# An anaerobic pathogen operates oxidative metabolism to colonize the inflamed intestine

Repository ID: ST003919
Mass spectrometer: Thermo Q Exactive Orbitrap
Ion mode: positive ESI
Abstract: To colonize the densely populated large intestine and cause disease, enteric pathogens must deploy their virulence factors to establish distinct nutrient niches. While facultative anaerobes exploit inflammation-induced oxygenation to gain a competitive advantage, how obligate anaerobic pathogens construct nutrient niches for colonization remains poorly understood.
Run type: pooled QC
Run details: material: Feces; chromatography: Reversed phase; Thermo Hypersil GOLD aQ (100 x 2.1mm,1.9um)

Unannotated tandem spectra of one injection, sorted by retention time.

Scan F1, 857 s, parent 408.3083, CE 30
s (> 25 %): m/z 354.251, 372.262, 390.272
m (5–25 %): m/z 214.168, 243.138, 244.142, 308.245, 326.255, 336.240, 355.263, 373.274
w (≤ 5 %): m/z 147.117, 198.136, 213.164, 226.167, 232.178, 272.172, 318.230

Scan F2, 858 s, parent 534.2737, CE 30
s (> 25 %): m/z 429.231, 447.242, 465.252, 493.246, 511.256
m (5–25 %): m/z 62.940, 67.992, 212.791, 212.874, 216.166, 331.695, 376.738, 384.106, 393.214, 411.222, 520.261

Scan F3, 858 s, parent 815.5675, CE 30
s (> 25 %): m/z 160.122, 353.252, 355.262, 371.255, 373.272, 389.269, 407.281, 419.733, 798.559

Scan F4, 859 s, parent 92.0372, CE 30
s (> 25 %): m/z 52.019, 89.002
m (5–25 %): m/z 73.182, 80.403

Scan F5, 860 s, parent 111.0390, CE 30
s (> 25 %): m/z 88.005
m (5–25 %): m/z 63.051, 78.999

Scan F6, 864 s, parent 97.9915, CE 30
s (> 25 %): m/z 56.942, 56.965, 72.937, 77.999, 81.070, 87.004

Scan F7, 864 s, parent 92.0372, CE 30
s (> 25 %): m/z 52.018, 89.002
m (5–25 %): m/z 77.728, 92.037

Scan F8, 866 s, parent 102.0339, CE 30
s (> 25 %): m/z 56.965, 58.066, 60.045, 60.081, 70.013, 74.060, 74.096, 78.997, 79.018, 97.008

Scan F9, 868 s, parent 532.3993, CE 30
s (> 25 %): m/z 107.967, 108.889, 192.946, 277.922, 385.064, 501.863

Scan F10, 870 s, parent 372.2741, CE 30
s (> 25 %): m/z 81.070, 105.070, 107.967, 117.070, 131.085, 133.101, 150.036, 155.084, 159.117, 161.096, 183.116, 201.127, 301.215, 319.225, 336.240, 354.251

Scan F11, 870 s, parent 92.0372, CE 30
s (> 25 %): m/z 52.019, 89.002
m (5–25 %): m/z 50.032, 72.908

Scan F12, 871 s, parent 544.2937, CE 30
s (> 25 %): m/z 393.280, 411.289, 429.301
m (5–25 %): m/z 209.132, 223.147, 267.176, 353.245, 365.287, 375.268, 447.311, 466.971
w (≤ 5 %): m/z 277.199

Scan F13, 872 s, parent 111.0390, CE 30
s (> 25 %): m/z 88.005
m (5–25 %): m/z 51.951, 78.999, 83.050, 83.975, 97.010

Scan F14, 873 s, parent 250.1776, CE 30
s (> 25 %): m/z 250.178
w (≤ 5 %): m/z 250.238

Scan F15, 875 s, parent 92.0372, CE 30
s (> 25 %): m/z 52.018, 89.002
m (5–25 %): m/z 69.683

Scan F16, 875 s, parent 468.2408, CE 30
s (> 25 %): m/z 51.012, 67.054, 71.049, 79.055, 81.071, 91.054, 105.070, 117.070, 119.086, 121.102, 129.070, 131.085, 159.117, 185.133, 195.026, 197.134, 468.245

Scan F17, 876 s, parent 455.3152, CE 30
s (> 25 %): m/z 81.071, 95.086, 107.086, 109.102, 121.101, 133.100, 159.117, 173.132, 175.148, 187.148, 209.147, 228.196, 243.197, 370.670, 391.296, 409.308, 437.303, 455.321

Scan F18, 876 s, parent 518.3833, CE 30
s (> 25 %): m/z 95.050, 177.164, 202.226, 205.157, 303.029, 455.313, 465.300, 483.311, 501.319
m (5–25 %): m/z 85.054, 306.361, 474.933, 485.736

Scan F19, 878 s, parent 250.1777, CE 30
s (> 25 %): m/z 250.178
w (≤ 5 %): m/z 59.049

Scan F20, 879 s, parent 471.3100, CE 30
s (> 25 %): m/z 56.000, 95.086, 98.984, 121.101, 135.117, 145.101, 173.021, 173.132, 175.149, 187.150, 191.143, 199.150, 233.153, 407.294, 425.306, 435.288, 453.301, 471.304

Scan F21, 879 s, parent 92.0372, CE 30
s (> 25 %): m/z 52.019, 89.003
m (5–25 %): m/z 62.485, 70.450, 92.037

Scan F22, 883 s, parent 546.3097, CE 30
s (> 25 %): m/z 413.305
m (5–25 %): m/z 147.117, 243.174, 395.292, 431.313, 546.314
w (≤ 5 %): m/z 59.017, 109.101, 111.847

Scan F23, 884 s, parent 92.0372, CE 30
s (> 25 %): m/z 52.019, 89.002, 92.037
m (5–25 %): m/z 66.772, 72.792

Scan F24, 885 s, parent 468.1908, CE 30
s (> 25 %): m/z 208.912, 254.737, 331.128, 395.100, 450.949, 451.166
m (5–25 %): m/z 67.077, 95.086, 149.869

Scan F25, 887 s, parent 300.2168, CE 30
s (> 25 %): m/z 82.029, 89.060, 120.089, 133.086, 208.982, 283.174

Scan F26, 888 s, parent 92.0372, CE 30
s (> 25 %): m/z 52.019
m (5–25 %): m/z 53.320, 78.179, 89.002, 92.037

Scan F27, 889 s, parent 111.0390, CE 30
s (> 25 %): m/z 78.999, 88.005
m (5–25 %): m/z 69.070, 97.010

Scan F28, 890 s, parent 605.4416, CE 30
s (> 25 %): m/z 85.029, 124.039, 163.997, 242.864, 372.935, 381.328, 423.360, 441.370, 507.884

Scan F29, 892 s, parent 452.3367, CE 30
s (> 25 %): m/z 209.080, 452.333
m (5–25 %): m/z 68.897, 217.159, 429.293

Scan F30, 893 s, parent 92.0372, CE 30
s (> 25 %): m/z 52.019, 89.002
m (5–25 %): m/z 56.434, 59.371, 64.864, 75.099

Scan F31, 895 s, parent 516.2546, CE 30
s (> 25 %): m/z 107.967, 431.277, 516.254
m (5–25 %): m/z 453.259
w (≤ 5 %): m/z 56.021, 209.059, 209.078, 262.871, 431.222

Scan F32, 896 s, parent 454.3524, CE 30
s (> 25 %): m/z 454.354
m (5–25 %): m/z 208.788, 355.263
w (≤ 5 %): m/z 244.971, 373.274

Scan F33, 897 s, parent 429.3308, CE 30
s (> 25 %): m/z 356.267, 358.273, 376.283
m (5–25 %): m/z 357.269, 374.277
w (≤ 5 %): m/z 108.089, 170.897, 209.809, 214.168, 257.214, 322.252, 340.263, 355.264, 358.325, 375.280, 394.294, 411.220, 429.329

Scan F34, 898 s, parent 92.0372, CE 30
s (> 25 %): m/z 52.019, 89.002
m (5–25 %): m/z 71.891, 92.037

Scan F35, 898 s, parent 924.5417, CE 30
s (> 25 %): m/z 431.277, 516.255
m (5–25 %): m/z 107.967, 453.259
w (≤ 5 %): m/z 861.536

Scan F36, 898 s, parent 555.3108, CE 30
s (> 25 %): m/z 555.311
m (5–25 %): m/z 85.029, 232.890, 303.793, 427.235, 492.887

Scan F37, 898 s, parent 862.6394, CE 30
s (> 25 %): m/z 152.966, 454.352, 754.574
m (5–25 %): m/z 671.167

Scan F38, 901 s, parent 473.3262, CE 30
s (> 25 %): m/z 95.086, 107.085, 145.101, 149.096, 159.117, 161.132, 173.132, 175.148, 187.149, 199.149, 233.155, 391.298, 409.309, 419.293, 427.320, 437.303, 455.316, 473.322

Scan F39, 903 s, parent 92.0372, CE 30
s (> 25 %): m/z 52.019, 89.002
m (5–25 %): m/z 59.936, 90.001

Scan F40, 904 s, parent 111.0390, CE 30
s (> 25 %): m/z 88.005
m (5–25 %): m/z 50.928, 78.999, 93.070, 97.010

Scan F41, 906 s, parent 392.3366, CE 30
s (> 25 %): m/z 94.872, 128.028, 132.072, 149.023, 150.027, 167.034, 328.271, 338.254, 356.265, 374.277

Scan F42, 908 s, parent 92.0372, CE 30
s (> 25 %): m/z 52.019, 89.002
m (5–25 %): m/z 61.006, 65.026

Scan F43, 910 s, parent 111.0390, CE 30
s (> 25 %): m/z 88.005
m (5–25 %): m/z 77.967, 78.999, 97.010

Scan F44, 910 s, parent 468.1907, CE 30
s (> 25 %): m/z 278.146, 331.130, 417.388, 451.163

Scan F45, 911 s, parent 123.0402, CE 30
s (> 25 %): m/z 75.073, 76.024, 81.071, 95.049

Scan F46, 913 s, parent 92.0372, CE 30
s (> 25 %): m/z 52.019, 89.002
m (5–25 %): m/z 57.145, 63.751, 92.037

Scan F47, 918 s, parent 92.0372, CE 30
s (> 25 %): m/z 52.019, 89.002
m (5–25 %): m/z 65.026, 66.022, 92.038

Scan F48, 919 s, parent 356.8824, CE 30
s (> 25 %): m/z 107.967
w (≤ 5 %): m/z 66.037

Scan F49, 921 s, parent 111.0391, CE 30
s (> 25 %): m/z 88.005
m (5–25 %): m/z 78.999, 83.109, 87.004, 97.009

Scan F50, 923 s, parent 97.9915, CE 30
s (> 25 %): m/z 56.943, 56.965, 72.937, 77.999, 81.070, 87.004

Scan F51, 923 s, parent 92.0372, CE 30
s (> 25 %): m/z 52.019
m (5–25 %): m/z 51.053, 57.890, 66.022, 89.002, 92.037

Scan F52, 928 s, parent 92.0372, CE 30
s (> 25 %): m/z 52.019, 89.003
m (5–25 %): m/z 92.037

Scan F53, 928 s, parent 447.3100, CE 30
s (> 25 %): m/z 107.967, 269.190
m (5–25 %): m/z 54.002, 74.040, 111.069, 143.012, 192.945, 256.169, 277.923, 301.737, 429.303, 447.313

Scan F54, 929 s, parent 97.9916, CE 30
s (> 25 %): m/z 56.943, 56.965, 72.937, 77.999, 81.070, 87.005, 90.948

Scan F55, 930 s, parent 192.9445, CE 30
s (> 25 %): m/z 107.967
m (5–25 %): m/z 135.116, 137.096, 175.148
w (≤ 5 %): m/z 89.106, 109.101, 151.114, 151.950, 182.845

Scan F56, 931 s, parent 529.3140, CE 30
s (> 25 %): m/z 529.313
m (5–25 %): m/z 112.669, 195.100
w (≤ 5 %): m/z 59.857, 63.128, 71.260, 74.425, 75.298, 75.583, 89.611, 97.497, 102.492, 110.137, 122.786

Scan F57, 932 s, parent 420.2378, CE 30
s (> 25 %): m/z 91.718, 100.504, 102.194, 107.967, 208.541, 236.301, 276.563

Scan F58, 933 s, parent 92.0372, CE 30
s (> 25 %): m/z 52.019
m (5–25 %): m/z 65.026, 89.002, 92.037

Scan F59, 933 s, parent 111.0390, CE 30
s (> 25 %): m/z 88.005
m (5–25 %): m/z 70.065, 77.999, 78.999, 97.010
w (≤ 5 %): m/z 57.949

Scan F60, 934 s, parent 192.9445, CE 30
s (> 25 %): m/z 107.967
m (5–25 %): m/z 137.096, 175.148
w (≤ 5 %): m/z 95.086, 99.091, 107.058, 109.101, 119.085, 133.102, 135.117, 151.950

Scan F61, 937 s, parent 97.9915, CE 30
s (> 25 %): m/z 56.942, 56.965, 72.937, 77.999, 81.070, 87.004
m (5–25 %): m/z 90.948

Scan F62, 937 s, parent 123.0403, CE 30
s (> 25 %): m/z 81.070, 95.049, 97.872

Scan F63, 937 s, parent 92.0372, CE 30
s (> 25 %): m/z 52.019
m (5–25 %): m/z 67.993, 79.997, 89.002, 92.037

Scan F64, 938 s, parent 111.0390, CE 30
s (> 25 %): m/z 78.999, 88.005
m (5–25 %): m/z 70.065, 77.999, 97.010

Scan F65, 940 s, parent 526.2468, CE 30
s (> 25 %): m/z 107.967, 197.081
m (5–25 %): m/z 122.004, 213.922, 244.834, 373.106, 513.063

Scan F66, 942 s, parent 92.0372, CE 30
s (> 25 %): m/z 52.019, 89.002
m (5–25 %): m/z 50.479, 50.675, 76.164, 92.037

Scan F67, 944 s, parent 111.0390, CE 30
s (> 25 %): m/z 88.005
m (5–25 %): m/z 55.055, 78.999, 97.010
w (≤ 5 %): m/z 60.062

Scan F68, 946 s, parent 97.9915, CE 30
s (> 25 %): m/z 56.942, 56.965, 72.937, 77.999, 81.070, 87.004
m (5–25 %): m/z 64.888

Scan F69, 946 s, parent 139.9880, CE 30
s (> 25 %): m/z 74.096, 111.968, 116.972

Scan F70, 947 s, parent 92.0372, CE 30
s (> 25 %): m/z 52.019
m (5–25 %): m/z 65.026, 83.980, 89.002, 92.037

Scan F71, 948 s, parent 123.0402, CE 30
s (> 25 %): m/z 67.054, 81.070, 95.049

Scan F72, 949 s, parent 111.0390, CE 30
s (> 25 %): m/z 88.005
m (5–25 %): m/z 58.060, 79.000, 97.010, 101.089

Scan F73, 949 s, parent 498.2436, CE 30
s (> 25 %): m/z 413.266, 435.248, 498.243
m (5–25 %): m/z 107.967
w (≤ 5 %): m/z 209.805, 413.201

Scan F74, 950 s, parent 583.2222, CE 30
s (> 25 %): m/z 413.266, 435.248, 498.241, 520.226
m (5–25 %): m/z 107.967
w (≤ 5 %): m/z 169.149, 310.208, 431.019, 483.355
